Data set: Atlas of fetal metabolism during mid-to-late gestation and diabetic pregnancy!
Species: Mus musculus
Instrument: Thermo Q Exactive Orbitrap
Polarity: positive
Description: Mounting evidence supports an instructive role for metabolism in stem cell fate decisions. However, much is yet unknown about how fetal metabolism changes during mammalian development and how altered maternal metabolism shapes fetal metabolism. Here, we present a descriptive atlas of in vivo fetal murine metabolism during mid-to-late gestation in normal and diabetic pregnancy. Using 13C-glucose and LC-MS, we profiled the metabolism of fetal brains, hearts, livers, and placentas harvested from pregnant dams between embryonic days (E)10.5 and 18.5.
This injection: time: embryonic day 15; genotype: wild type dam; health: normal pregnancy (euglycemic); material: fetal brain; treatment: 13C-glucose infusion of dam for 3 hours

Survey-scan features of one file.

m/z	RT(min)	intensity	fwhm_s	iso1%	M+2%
846.615	18.83	1.1e4	45	-	-
351.130	18.83	9.2e3	97	-	-
592.722	18.83	8.4e3	45	-	-
138.900	18.83	8.1e3	17	-	-
808.658	18.83	7.0e3	21	-	-
322.856	18.89	2.0e5	28	-	-
288.005	18.89	1.2e5	62	8	18
460.768	18.89	1.1e5	24	-	-
316.784	18.89	1.1e5	21	-	-
300.810	18.89	1.0e5	24	-	-
622.724	18.89	9.8e4	28	9	44
422.812	18.89	9.4e4	28	-	-
262.854	18.89	8.1e4	28	-	-
522.768	18.89	7.7e4	24	-	-
176.866	18.89	7.0e4	21	-	-
398.768	18.89	6.7e4	24	-	-
240.873	18.89	5.5e4	24	-	-
176.868	18.89	5.3e4	17	-	-
324.854	18.89	4.7e4	28	-	-
354.778	18.89	4.2e4	28	-	-
560.723	18.89	3.8e4	59	-	-
160.922	18.89	3.4e4	31	-	-
176.852	18.89	3.2e4	17	-	-
722.679	18.89	3.2e4	31	-	-
524.766	18.89	3.2e4	24	-	-
760.635	18.89	3.0e4	55	38	77
400.766	18.89	2.7e4	24	-	-
424.810	18.89	2.6e4	24	-	-
160.894	18.89	2.6e4	31	-	-
416.740	18.89	2.5e4	24	-	-
506.794	18.89	2.5e4	31	-	-
98.926	18.89	2.2e4	31	-	-
642.697	18.89	1.8e4	48	-	-
273.072	18.89	1.8e4	48	-	-
342.826	18.89	1.6e4	17	-	-
798.590	18.89	1.6e4	59	-	-
245.978	18.89	1.5e4	49	-	-
482.749	18.89	1.4e4	31	-	-
236.837	18.89	1.4e4	17	-	-
498.723	18.89	1.4e4	35	-	-
318.782	18.89	1.3e4	24	-	-
178.864	18.89	1.3e4	17	-	-
436.723	18.89	1.3e4	35	-	-
691.678	18.89	1.3e4	38	-	-
944.572	18.89	1.2e4	38	-	-
882.569	18.89	1.2e4	38	-	-
112.931	18.89	1.2e4	90	-	-
683.691	18.89	1.1e4	28	-	-
803.624	18.89	1.1e4	21	-	-
698.633	18.89	1.1e4	52	-	-
946.570	18.89	9.3e3	38	-	-
351.097	18.89	9.1e3	21	-	-
302.808	18.89	9.0e3	17	-	-
880.563	18.89	8.9e3	21	-	-
160.886	18.89	8.7e3	17	-	-
668.664	18.89	8.0e3	42	-	-
702.667	18.89	7.5e3	24	-	-
300.200	18.89	7.4e3	594	-	-
600.709	18.89	7.2e3	49	-	-
438.786	18.95	1.7e5	21	-	-
476.742	18.95	1.3e5	24	-	-
180.871	18.95	1.2e5	24	-	-
234.839	18.95	1.2e5	24	-	-
243.979	18.95	1.1e5	45	-	-
638.697	18.95	1.1e5	28	8	49
79.990	18.95	9.2e4	24	-	-
538.742	18.95	9.1e4	24	-	-
198.922	18.95	7.2e4	59	-	-
440.784	18.95	6.3e4	24	-	-
414.742	18.95	5.8e4	28	-	-
232.039	18.95	5.8e4	72	-	-
478.740	18.95	5.6e4	24	-	-
660.679	18.95	5.5e4	48	19	62
540.740	18.95	4.3e4	24	-	-
172.919	18.95	4.2e4	76	-	-
370.752	18.95	4.0e4	21	-	-
462.765	18.95	3.9e4	28	-	-
94.905	18.95	3.4e4	14	-	-
576.697	18.95	3.4e4	52	-	-
194.876	18.95	3.1e4	79	-	-
94.933	18.95	3.1e4	28	-	-
421.171	18.95	2.6e4	55	-	-
280.826	18.95	2.5e4	21	-	-
678.651	18.95	2.5e4	52	30	-
160.906	18.95	2.3e4	28	-	-
860.591	18.95	2.1e4	52	-	-
838.610	18.95	2.1e4	35	-	-
822.636	18.95	2.1e4	59	-	-
578.696	18.95	1.8e4	24	-	-
380.782	18.95	1.8e4	24	-	-
420.750	18.95	1.7e4	62	-	-
878.563	18.95	1.7e4	28	-	-
824.634	18.95	1.6e4	38	-	-
840.608	18.95	1.6e4	48	-	-
89.069	18.95	1.6e4	31	-	-
876.564	18.95	1.6e4	49	-	-
178.846	18.95	1.6e4	21	-	-
198.898	18.95	1.6e4	28	-	-
598.678	18.95	1.6e4	35	-	-
178.898	18.95	1.4e4	17	-	-
143.926	18.95	1.4e4	24	-	-
174.895	18.95	1.3e4	83	-	-
81.988	18.95	1.3e4	24	-	-
372.750	18.95	1.3e4	24	-	-
618.688	18.95	1.3e4	35	-	-
240.885	18.95	1.3e4	28	-	-
649.688	18.95	1.3e4	45	-	-
700.664	18.95	1.2e4	38	-	-
514.697	18.95	1.2e4	24	-	-
962.544	18.95	1.2e4	28	-	-
650.687	18.95	1.2e4	45	-	-
711.655	18.95	1.1e4	31	65	-
898.545	18.95	1.0e4	45	-	-
752.645	18.95	1.0e4	28	-	-
350.005	18.95	9.7e3	52	-	-
159.958	18.95	9.3e3	28	-	-
228.884	18.95	9.0e3	62	-	-
614.652	18.95	8.4e3	31	-	-
101.071	18.95	7.7e3	97	-	-
154.917	18.95	7.6e3	76	-	-
133.979	18.95	7.0e3	42	-	-
784.647	18.95	6.2e3	21	-	-
277.093	19.01	7.5e4	79	12	16
176.881	19.01	4.1e4	24	-	-
676.653	19.01	3.8e4	55	-	-
738.653	19.01	3.7e4	35	-	-
137.980	19.01	3.3e4	97	-	-
740.651	19.01	2.4e4	35	56	70
216.908	19.01	2.0e4	76	-	-
724.678	19.01	1.6e4	52	-	-
699.666	19.01	1.5e4	17	-	-
792.633	19.01	1.4e4	31	70	-
250.092	19.01	1.3e4	48	-	-
619.687	19.01	1.2e4	38	-	-
960.546	19.01	1.2e4	31	-	-
750.642	19.01	1.2e4	24	-	-
480.738	19.01	1.2e4	24	-	-
250.036	19.01	1.1e4	59	-	-
212.115	19.01	1.1e4	38	-	-
710.656	19.01	1.1e4	48	-	-
568.709	19.01	1.1e4	49	-	-
842.609	19.01	1.1e4	35	-	-
626.722	19.01	1.0e4	35	-	-
802.624	19.01	9.6e3	28	-	-
212.073	19.01	9.5e3	66	-	-
811.611	19.01	9.4e3	31	-	-
780.608	19.01	9.4e3	38	-	-
580.696	19.01	9.1e3	45	-	-
652.691	19.01	7.1e3	38	-	-
776.608	19.07	1.9e4	52	-	-
157.979	19.07	1.8e4	79	-	-
862.590	19.07	1.6e4	48	-	-
778.607	19.07	1.4e4	45	-	-
669.665	19.07	1.1e4	28	-	-
569.709	19.07	1.0e4	45	-	-
611.700	19.07	8.9e3	52	-	-
719.643	19.07	8.8e3	35	-	-
791.633	19.07	8.1e3	17	-	-
922.591	19.07	8.0e3	35	-	-
680.651	19.12	1.1e4	45	-	-
800.587	19.12	8.2e3	52	-	-
749.642	19.12	7.6e3	14	-	-
212.052	19.36	1.4e4	41	-	-
171.137	19.42	9.7e3	52	-	-
250.009	19.42	8.0e3	31	-	-
198.006	19.42	6.2e3	28	-	-
250.063	19.47	7.5e3	34	-	-
118.100	19.47	6.8e3	199	-	-
500.699	19.47	6.1e3	24	-	-
577.696	19.47	5.7e3	24	-	-
124.041	19.47	5.2e3	20	-	-
172.169	19.47	4.7e3	108	-	-
627.674	19.47	4.7e3	24	-	-
456.719	19.47	4.5e3	20	-	-
256.862	19.53	6.4e3	31	-	-
468.241	19.53	6.0e3	202	-	-
454.722	19.59	8.6e3	38	-	-
374.774	19.59	5.9e3	20	-	-
336.809	19.64	2.1e4	66	-	-
418.754	19.64	1.2e4	59	-	-
536.666	19.64	6.3e3	28	-	-
298.853	19.64	5.6e3	27	-	-
280.843	19.64	5.5e3	34	-	-
342.168	19.64	4.7e3	98	-	-
254.864	19.70	2.8e4	72	-	-
234.864	19.70	2.1e4	45	-	-
212.010	19.70	1.9e4	38	-	-
290.831	19.70	1.4e4	38	-	-
332.787	19.70	1.3e4	38	-	-
372.776	19.70	1.1e4	34	-	-
387.961	19.70	8.7e3	62	-	-
236.862	19.70	8.0e3	34	-	-
201.123	19.70	6.0e3	119	-	-
129.091	19.70	4.7e3	28	-	-
376.800	19.70	4.5e3	20	-	-
180.101	19.70	4.3e3	84	-	-
186.045	19.70	4.2e3	74	-	-
118.090	19.70	4.1e3	27	-	-
212.131	19.76	2.5e4	21	-	-
250.842	19.76	2.4e4	45	-	-
332.840	19.76	1.2e4	38	-	-
356.802	19.76	1.2e4	31	-	-
212.851	19.76	1.1e4	42	-	-
201.159	19.76	5.8e3	66	-	-
404.776	19.76	5.2e3	17	-	-
188.024	19.76	5.0e3	56	-	-
128.081	19.76	3.9e3	38	-	-
152.919	19.81	2.6e4	86	-	-
238.890	19.81	2.0e4	35	-	-
320.835	19.81	1.3e4	45	-	-
410.818	19.81	1.1e4	21	-	-
250.896	19.81	1.1e4	38	-	-
438.748	19.81	1.0e4	35	-	-
520.692	19.81	7.7e3	17	-	-
294.885	19.81	7.3e3	17	-	-
628.732	19.81	7.1e3	14	-	-
235.902	19.81	7.0e3	34	-	-
212.911	19.81	6.4e3	17	-	-
406.838	19.81	6.4e3	14	-	-
240.170	19.81	5.0e3	63	-	-
218.890	19.87	2.8e4	28	-	-
274.857	19.87	1.6e4	28	-	-
316.814	19.87	1.5e4	24	-	-
590.775	19.87	8.8e3	21	-	-
316.867	19.87	8.4e3	21	-	-
366.820	19.87	8.1e3	21	-	-
372.862	19.87	7.5e3	21	-	-
422.774	19.87	7.3e3	17	-	-
371.987	19.87	6.6e3	14	-	-
276.855	19.87	6.3e3	17	-	-
282.879	19.87	5.4e3	21	-	-
346.836	19.87	5.3e3	14	-	-
252.840	19.87	5.2e3	24	-	-
171.120	19.87	4.1e3	14	-	-
234.869	19.93	2.6e4	24	-	-
266.864	19.93	2.5e4	28	-	-
428.820	19.93	1.0e4	21	-	-
220.889	19.93	9.8e3	21	-	-
244.882	19.93	9.4e3	24	-	-
212.940	19.93	8.9e3	38	-	-
200.934	19.93	8.8e3	28	-	-
328.872	19.93	6.8e3	21	-	-
143.030	19.93	6.7e3	198	-	-
141.102	19.93	4.9e3	171	-	-
154.086	19.93	4.2e3	21	-	-
115.095	19.93	4.2e3	53	-	-
212.059	19.99	6.1e4	42	-	-
142.026	19.99	3.3e4	56	-	-
156.945	19.99	2.3e4	38	-	-
272.032	19.99	2.1e4	35	-	-
211.956	19.99	1.5e4	32	-	-
258.883	19.99	1.5e4	21	-	-
300.840	19.99	1.3e4	28	-	-
394.844	19.99	1.3e4	24	-	-
222.916	19.99	1.2e4	32	-	-
328.864	19.99	1.2e4	24	-	-
196.877	19.99	1.1e4	21	-	-
235.956	19.99	1.1e4	38	-	-
350.846	19.99	6.9e3	14	-	-
356.013	19.99	6.4e3	18	-	-
139.977	19.99	6.1e3	31	-	-
266.906	19.99	5.3e3	21	-	-
100.039	19.99	4.7e3	70	-	-
209.068	20.05	8.4e4	73	9	7
184.919	20.05	4.9e4	39	-	-
212.012	20.05	3.9e4	46	-	-
202.917	20.05	2.9e4	39	-	-
178.902	20.05	2.3e4	39	-	-
136.946	20.05	2.2e4	42	-	-
289.933	20.05	2.0e4	39	-	-
146.925	20.05	1.7e4	42	-	-
219.928	20.05	1.4e4	39	-	-
158.921	20.05	1.2e4	32	-	-
234.922	20.05	1.2e4	35	-	-
242.909	20.05	1.2e4	42	-	-
356.888	20.05	1.2e4	35	-	-
312.898	20.05	1.2e4	42	-	-
290.916	20.05	1.1e4	35	-	-
390.875	20.05	1.1e4	42	-	-
278.911	20.05	7.4e3	28	-	-
218.041	20.05	7.4e3	42	-	-
124.041	20.05	7.3e3	32	-	-
228.006	20.05	7.3e3	49	-	-
312.890	20.05	7.2e3	42	-	-
244.924	20.05	7.1e3	28	-	-
454.810	20.05	7.0e3	18	-	-
138.943	20.05	4.9e3	14	-	-
228.909	20.05	4.5e3	14	-	-
250.890	20.10	1.3e4	32	-	-
284.866	20.10	1.2e4	32	-	-
180.903	20.10	9.7e3	39	-	-
367.909	20.10	8.8e3	56	-	-
308.881	20.10	6.6e3	60	-	-
204.915	20.10	6.3e3	32	-	-
400.879	20.10	6.0e3	164	-	-
152.923	20.10	5.5e3	21	-	-
286.200	20.10	4.3e3	39	-	-
149.059	20.10	4.0e3	46	-	-
218.895	20.16	2.7e4	56	-	-
438.837	20.16	1.1e4	84	-	-
212.138	20.16	1.1e4	35	-	-
378.872	20.16	9.9e3	126	-	-
434.865	20.16	9.9e3	39	-	-
116.107	20.16	4.4e3	31	-	-
178.098	20.22	4.6e3	35	-	-
212.063	20.28	4.6e4	18	-	-
212.121	20.28	1.0e4	56	-	-
144.042	20.34	6.6e3	195	-	-
284.293	20.34	4.3e3	32	-	-
253.146	20.34	4.3e3	28	-	-
153.050	20.34	4.2e3	18	-	-
392.285	20.40	4.8e3	63	-	-
358.886	20.40	4.1e3	28	-	-
422.862	20.46	8.9e3	167	-	-
154.086	20.46	4.1e3	25	-	-
274.935	20.46	4.0e3	38	-	-
212.115	20.52	1.8e4	63	-	-
226.935	20.52	1.7e4	160	-	-
124.041	20.52	8.9e3	32	-	-
236.112	20.52	3.7e3	35	-	-
123.007	20.58	4.2e3	25	-	-
116.107	20.58	4.0e3	21	-	-
164.929	20.63	1.2e4	160	-	-
106.971	20.63	6.6e3	160	-	-
419.889	20.63	6.0e3	32	-	-
174.075	20.63	4.8e3	46	-	-
185.153	20.63	4.6e3	25	-	-
288.194	20.63	4.3e3	36	-	-
328.909	20.63	4.3e3	38	-	-
168.945	20.69	4.1e4	173	-	-
308.089	20.69	6.4e3	171	-	-
292.907	20.69	6.3e3	153	-	-
141.065	20.69	4.5e3	70	-	-
104.082	20.69	3.7e3	52	-	-
297.959	20.75	3.1e4	180	-	-
212.072	20.75	1.7e4	60	-	-
228.950	20.75	9.6e3	160	-	-
206.943	20.75	9.0e3	157	-	-
270.180	20.75	4.9e3	42	-	-
458.883	20.75	4.2e3	28	-	-
142.947	20.81	2.1e4	177	-	-
178.968	20.81	1.5e4	157	-	-
180.963	20.81	6.7e3	157	-	-
223.953	20.81	5.5e3	146	-	-
275.955	20.81	5.1e3	118	-	-
298.920	20.81	4.6e3	35	-	-
161.998	20.81	4.2e3	66	-	-
145.085	20.81	4.1e3	35	-	-
161.091	20.87	4.5e3	74	-	-
250.932	20.93	5.3e3	112	-	-
200.950	20.93	5.2e3	136	-	-
213.131	20.93	4.9e3	102	-	-
212.173	20.98	2.1e4	46	-	-
212.052	20.98	2.0e4	56	-	-
212.138	20.98	1.9e4	38	-	-
124.041	20.98	8.4e3	31	-	-
406.885	20.98	8.2e3	156	-	-
262.937	20.98	7.3e3	150	-	-
538.837	20.98	5.7e3	132	-	-
423.181	20.98	5.7e3	119	-	-
198.016	20.98	4.2e3	53	-	-
198.000	21.04	3.3e4	187	-	-
218.948	21.04	2.1e4	160	-	-
277.956	21.04	1.2e4	166	-	-
165.070	21.04	6.1e3	181	-	-
239.931	21.04	4.5e3	63	-	-
447.344	21.04	4.0e3	45	-	-
421.320	21.04	3.9e3	24	-	-
272.257	21.04	3.7e3	53	-	-
212.127	21.10	6.3e4	154	-	-
296.924	21.10	2.9e4	167	-	-
162.070	21.10	1.2e4	245	-	-
362.896	21.10	1.1e4	153	-	-
198.961	21.10	7.4e3	143	-	-
121.973	21.10	5.7e3	142	-	-
159.101	21.10	5.5e3	167	-	-
220.924	21.10	5.4e3	105	-	-
112.050	21.10	4.9e3	98	-	-
300.922	21.16	1.4e4	160	-	-
240.047	21.16	6.0e3	153	-	-
101.071	21.16	4.9e3	52	-	-
258.927	21.16	4.8e3	35	-	-
112.076	21.16	4.7e3	80	-	-
201.159	21.16	4.2e3	73	-	-
338.893	21.16	4.2e3	24	-	-
150.026	21.16	4.2e3	35	-	-
84.081	21.16	4.1e3	76	-	-
140.971	21.22	2.5e4	163	-	-
216.047	21.22	1.3e4	163	-	-
360.900	21.22	5.9e3	139	-	-
84.045	21.22	4.8e3	177	-	-
275.977	21.22	4.7e3	129	-	-
358.886	21.22	3.9e3	31	-	-
180.044	21.27	3.1e4	215	-	-
340.914	21.27	1.9e4	163	-	-
212.016	21.27	1.4e4	21	-	-
165.067	21.27	1.3e4	184	-	-
184.960	21.27	9.0e3	157	-	-
180.002	21.27	8.7e3	150	-	-
325.959	21.27	7.1e3	146	-	-
